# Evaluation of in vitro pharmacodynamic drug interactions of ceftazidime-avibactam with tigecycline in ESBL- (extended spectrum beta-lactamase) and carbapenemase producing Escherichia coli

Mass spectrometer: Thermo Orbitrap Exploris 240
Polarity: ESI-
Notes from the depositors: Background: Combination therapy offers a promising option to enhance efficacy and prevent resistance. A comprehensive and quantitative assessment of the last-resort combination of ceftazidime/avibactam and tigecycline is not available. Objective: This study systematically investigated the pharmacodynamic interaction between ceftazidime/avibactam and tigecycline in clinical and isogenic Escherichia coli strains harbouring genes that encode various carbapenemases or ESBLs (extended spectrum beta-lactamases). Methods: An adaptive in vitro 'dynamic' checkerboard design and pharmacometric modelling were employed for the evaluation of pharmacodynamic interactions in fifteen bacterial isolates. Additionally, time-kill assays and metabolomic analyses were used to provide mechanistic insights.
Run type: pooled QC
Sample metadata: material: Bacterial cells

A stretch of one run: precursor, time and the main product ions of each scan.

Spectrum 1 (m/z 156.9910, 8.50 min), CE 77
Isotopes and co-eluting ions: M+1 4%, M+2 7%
59.0139	100

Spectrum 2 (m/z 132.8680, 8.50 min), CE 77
132.8679	100
80.8732	3
45.5276	3

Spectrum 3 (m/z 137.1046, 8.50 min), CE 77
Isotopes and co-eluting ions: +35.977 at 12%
137.1048	100
40.6155	7
128.7848	6
117.7507	6
93.0462	6
50.8559	6
66.5381	6

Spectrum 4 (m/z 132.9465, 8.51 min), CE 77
92.2436	100
89.5417	94

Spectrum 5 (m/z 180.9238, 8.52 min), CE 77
83.0253	100
166.2661	24
44.0838	23
62.6003	21
52.8790	21

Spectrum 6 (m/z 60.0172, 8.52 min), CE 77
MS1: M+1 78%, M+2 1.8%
60.0173	100

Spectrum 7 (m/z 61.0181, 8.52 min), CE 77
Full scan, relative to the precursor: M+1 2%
61.0181	100
43.9905	1

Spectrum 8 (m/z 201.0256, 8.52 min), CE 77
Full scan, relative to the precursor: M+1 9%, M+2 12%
59.0139	100
157.0359	8
201.0257	7

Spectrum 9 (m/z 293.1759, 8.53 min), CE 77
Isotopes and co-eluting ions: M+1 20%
221.1547	100
236.1054	44
220.1460	34
192.1156	12
193.1601	9

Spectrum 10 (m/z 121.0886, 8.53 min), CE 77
121.0887	100
78.9559	9
93.2915	8

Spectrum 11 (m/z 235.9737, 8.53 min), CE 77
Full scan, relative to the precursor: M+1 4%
59.0139	100
125.5418	10
95.6204	9
60.8690	8
54.0562	8
67.8022	7

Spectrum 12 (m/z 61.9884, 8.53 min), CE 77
61.9884	100
45.9935	7

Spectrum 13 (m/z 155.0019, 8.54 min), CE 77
41.1821	100
65.7231	79
84.7719	76
75.8426	72
114.7403	70

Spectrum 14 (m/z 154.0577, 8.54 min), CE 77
47.9995	100
49.3275	16
121.2644	15
41.5071	14
75.7651	13
52.3709	12

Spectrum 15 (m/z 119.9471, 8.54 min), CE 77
61.9885	100
40.9251	8
46.9964	7

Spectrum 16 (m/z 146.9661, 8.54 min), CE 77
61.9884	100
45.9936	4

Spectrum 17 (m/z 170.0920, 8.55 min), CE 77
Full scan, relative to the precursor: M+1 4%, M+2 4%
153.0658	100
170.0923	61
72.0091	60
120.8603	27
96.9860	22

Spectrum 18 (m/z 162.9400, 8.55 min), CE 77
61.9883	100
108.1293	12
94.4382	12
41.0232	11
68.1987	11

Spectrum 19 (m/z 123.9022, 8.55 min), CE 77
123.9022	100
48.8743	7
82.5072	7
72.2945	6
53.8290	6
106.5485	6

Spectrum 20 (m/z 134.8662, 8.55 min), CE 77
134.8656	100
99.9260	4
92.0259	3

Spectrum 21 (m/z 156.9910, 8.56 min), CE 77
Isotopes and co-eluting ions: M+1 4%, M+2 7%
59.0139	100

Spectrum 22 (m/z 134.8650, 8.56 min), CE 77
134.8656	100
68.0045	4
61.0112	3
41.9170	3
57.0088	3

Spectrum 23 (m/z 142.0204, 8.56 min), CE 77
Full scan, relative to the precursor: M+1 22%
60.0171	100
59.0140	70
55.7944	19
79.8221	19
84.8328	18
56.9315	17
43.2994	17
68.7456	16
123.4042	16
47.3745	16

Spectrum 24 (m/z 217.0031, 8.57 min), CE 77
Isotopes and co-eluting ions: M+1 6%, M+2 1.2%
59.0139	100
174.9925	33
217.0026	11

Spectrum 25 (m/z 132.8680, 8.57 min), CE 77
132.8680	100
72.2708	2
78.6488	2
74.3417	2
51.9279	2

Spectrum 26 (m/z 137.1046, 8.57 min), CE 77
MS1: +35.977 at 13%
137.1048	100
94.9809	6
93.0456	6
52.0127	5

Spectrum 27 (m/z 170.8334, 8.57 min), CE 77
170.8337	100
129.3343	17

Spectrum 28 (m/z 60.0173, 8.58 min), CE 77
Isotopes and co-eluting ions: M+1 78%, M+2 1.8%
60.0173	100

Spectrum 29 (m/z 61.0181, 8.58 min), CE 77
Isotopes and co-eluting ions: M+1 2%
61.0181	100

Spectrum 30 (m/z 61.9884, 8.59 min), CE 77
61.9885	100
45.9935	7

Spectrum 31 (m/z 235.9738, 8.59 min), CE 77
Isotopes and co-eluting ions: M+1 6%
59.0139	100
112.0367	12
190.1064	10
108.0600	10

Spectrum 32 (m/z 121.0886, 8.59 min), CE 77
121.0885	100
66.1420	8
59.7965	7
59.2422	7
70.4258	7
47.5354	7
43.3593	6

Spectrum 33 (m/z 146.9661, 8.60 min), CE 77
61.9884	100
45.9936	3

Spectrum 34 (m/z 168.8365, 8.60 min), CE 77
168.8367	100
86.9412	30
146.6102	30
43.8849	28
53.8579	27

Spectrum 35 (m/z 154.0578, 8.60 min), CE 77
47.9995	100
86.0430	21
90.9550	17
60.9713	15

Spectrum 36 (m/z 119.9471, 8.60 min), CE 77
61.9884	100
52.7810	9
117.7903	8
40.6499	8
43.8515	8
92.2180	7
40.7244	7
72.4394	7
40.2002	7

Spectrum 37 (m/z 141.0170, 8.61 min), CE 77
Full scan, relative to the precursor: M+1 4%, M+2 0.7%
59.0139	100

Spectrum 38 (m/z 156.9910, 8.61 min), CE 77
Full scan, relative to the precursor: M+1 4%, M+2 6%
59.0139	100

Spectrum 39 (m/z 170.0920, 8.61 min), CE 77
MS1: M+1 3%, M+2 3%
153.0650	100
170.0921	58
72.0094	47
81.9791	24
40.9804	19

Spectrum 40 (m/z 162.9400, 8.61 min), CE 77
61.9885	100
118.9923	19
98.0631	16
146.1302	13

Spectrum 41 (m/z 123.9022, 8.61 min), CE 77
123.9021	100
53.0735	8
68.1494	7

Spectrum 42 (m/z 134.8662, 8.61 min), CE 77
134.8655	100
92.0255	5
58.9927	3

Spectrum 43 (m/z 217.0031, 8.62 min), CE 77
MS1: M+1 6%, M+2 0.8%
59.0139	100
174.9926	33
217.0024	11

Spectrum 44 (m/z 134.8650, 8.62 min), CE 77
134.8656	100
99.9260	6

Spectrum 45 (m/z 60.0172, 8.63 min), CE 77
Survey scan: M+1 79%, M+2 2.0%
60.0173	100

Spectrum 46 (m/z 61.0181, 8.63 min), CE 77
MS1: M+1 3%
61.0181	100

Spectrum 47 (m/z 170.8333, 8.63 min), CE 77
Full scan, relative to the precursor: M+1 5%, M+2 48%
170.8335	100
145.9565	11
53.5043	11
69.5515	11
51.6887	10
53.4978	10
58.2935	10

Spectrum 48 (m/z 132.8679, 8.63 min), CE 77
132.8681	100
93.2879	3
57.4979	2
56.2094	2
59.8772	2

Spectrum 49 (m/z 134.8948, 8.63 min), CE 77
134.8945	100
99.9258	12
56.9041	7

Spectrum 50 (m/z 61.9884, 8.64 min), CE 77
61.9884	100
45.9935	7

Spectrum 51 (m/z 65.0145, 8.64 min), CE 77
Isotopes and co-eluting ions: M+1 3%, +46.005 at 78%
65.0146	100
50.2434	8

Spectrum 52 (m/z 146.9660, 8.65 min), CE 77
61.9884	100
45.9935	3

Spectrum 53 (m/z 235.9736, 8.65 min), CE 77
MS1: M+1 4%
59.0140	100
52.8750	14
57.0493	12
63.4435	12
51.1753	12
83.4681	11
51.0844	11
133.0953	11

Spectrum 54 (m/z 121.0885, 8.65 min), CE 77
121.0887	100
88.6421	8
75.9768	7
45.8367	7
74.1189	7
43.7857	7
108.3858	7
59.1747	7
50.8338	6
62.5415	6

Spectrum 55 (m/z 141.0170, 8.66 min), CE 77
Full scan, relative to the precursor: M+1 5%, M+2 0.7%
59.0139	100

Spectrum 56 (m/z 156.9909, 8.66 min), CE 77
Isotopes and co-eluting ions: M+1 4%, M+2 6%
59.0139	100

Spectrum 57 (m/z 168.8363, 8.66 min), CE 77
168.8367	100
46.6741	21
144.3282	17
44.4583	15
137.7786	15
150.4693	15

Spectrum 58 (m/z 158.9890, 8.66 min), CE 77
59.0140	100
99.9262	63
116.9287	58
114.9500	18

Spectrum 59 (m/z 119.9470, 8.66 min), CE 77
61.9884	100
106.0946	7
47.4973	7
101.5684	7

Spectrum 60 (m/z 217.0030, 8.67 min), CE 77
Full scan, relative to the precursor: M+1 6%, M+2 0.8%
59.0139	100
174.9926	33
217.0031	13
132.9831	2

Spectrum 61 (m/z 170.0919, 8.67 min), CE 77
153.0657	100
72.0092	69
170.0918	67
99.0524	30
66.0633	29
93.0614	29
149.1115	29

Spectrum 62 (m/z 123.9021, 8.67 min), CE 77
123.9022	100
119.9703	9
66.8004	8
54.6443	8
72.2454	8
96.7858	7
51.7090	7
65.4895	7

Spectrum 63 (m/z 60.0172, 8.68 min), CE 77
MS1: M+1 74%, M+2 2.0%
60.0173	100

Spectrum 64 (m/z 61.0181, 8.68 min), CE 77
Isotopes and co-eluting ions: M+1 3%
61.0181	100
50.0622	1

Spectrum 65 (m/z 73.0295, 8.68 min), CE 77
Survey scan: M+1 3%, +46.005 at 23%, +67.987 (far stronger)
73.0296	100
47.7600	6

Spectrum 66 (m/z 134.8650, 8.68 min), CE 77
134.8655	100
99.9257	7
78.1017	2

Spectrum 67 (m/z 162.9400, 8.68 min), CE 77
61.9884	100
48.5161	16
68.4570	15
59.5199	15

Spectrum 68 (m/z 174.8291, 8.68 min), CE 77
174.8284	100
97.4247	22
81.5814	22
85.6006	21
75.8800	18

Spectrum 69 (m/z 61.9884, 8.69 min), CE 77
61.9884	100
45.9935	7

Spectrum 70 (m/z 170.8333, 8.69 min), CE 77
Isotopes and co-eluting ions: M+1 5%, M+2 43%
170.8334	100
46.9666	10
40.9376	10

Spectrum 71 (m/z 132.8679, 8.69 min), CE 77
132.8680	100
116.2830	3
110.4439	2
40.4930	2
45.2141	2
68.5426	2
54.8111	2

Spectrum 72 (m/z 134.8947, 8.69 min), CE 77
134.8947	100
99.9259	17
92.0257	6

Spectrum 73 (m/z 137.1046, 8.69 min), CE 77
137.1047	100
99.9255	10
93.0351	8
93.0451	8
112.8694	6
56.9645	6

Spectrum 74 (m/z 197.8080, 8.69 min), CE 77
61.9886	100
56.0591	49
78.4153	49
85.3235	48
116.7321	46
183.2557	46
75.7953	46

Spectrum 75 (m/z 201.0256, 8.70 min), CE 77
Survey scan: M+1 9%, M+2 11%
59.0139	100
201.0248	10
157.0359	6

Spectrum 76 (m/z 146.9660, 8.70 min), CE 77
61.9884	100
45.9935	5

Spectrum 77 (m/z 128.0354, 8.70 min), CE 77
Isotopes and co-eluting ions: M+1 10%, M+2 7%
128.0358	100
127.8979	19

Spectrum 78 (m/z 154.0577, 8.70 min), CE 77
47.9994	100
79.7150	15
78.6821	12
41.9169	12
40.9692	12
63.5362	11

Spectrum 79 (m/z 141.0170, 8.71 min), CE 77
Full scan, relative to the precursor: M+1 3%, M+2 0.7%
59.0139	100

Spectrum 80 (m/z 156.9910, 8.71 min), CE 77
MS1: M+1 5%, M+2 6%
59.0139	100
112.9229	2

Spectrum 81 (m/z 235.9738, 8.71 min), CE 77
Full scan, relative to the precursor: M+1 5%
59.0140	100
68.8871	16
66.9780	12
70.9085	11

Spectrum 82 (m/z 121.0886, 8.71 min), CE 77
121.0886	100
95.1394	9
77.6870	9
67.0566	9
61.7960	8

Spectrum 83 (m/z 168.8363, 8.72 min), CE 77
168.8366	100
82.8603	12
48.8803	10
152.7841	10
50.0197	10
114.7845	9

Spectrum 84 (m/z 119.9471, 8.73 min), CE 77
61.9885	100
44.2187	8
52.1562	8
52.7992	7
85.4164	7

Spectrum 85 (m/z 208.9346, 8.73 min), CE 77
163.0616	100
52.0050	98
75.2287	97

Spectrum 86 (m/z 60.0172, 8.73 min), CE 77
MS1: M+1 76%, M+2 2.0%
60.0173	100

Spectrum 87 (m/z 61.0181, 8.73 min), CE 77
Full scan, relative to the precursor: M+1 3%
61.0181	100

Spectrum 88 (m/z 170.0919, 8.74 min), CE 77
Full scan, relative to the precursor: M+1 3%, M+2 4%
153.0660	100
170.0926	40
72.0093	35
71.1789	19
85.3708	19
47.4636	19

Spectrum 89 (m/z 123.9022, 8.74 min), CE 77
123.9021	100
41.6032	9
46.4539	8
77.1010	8
60.1716	8
73.8983	7
43.1564	7

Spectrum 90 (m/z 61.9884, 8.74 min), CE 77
61.9884	100
45.9935	7

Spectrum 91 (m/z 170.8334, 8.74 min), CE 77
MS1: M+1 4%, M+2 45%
170.8337	100
65.0533	9
46.9685	9
57.2032	8
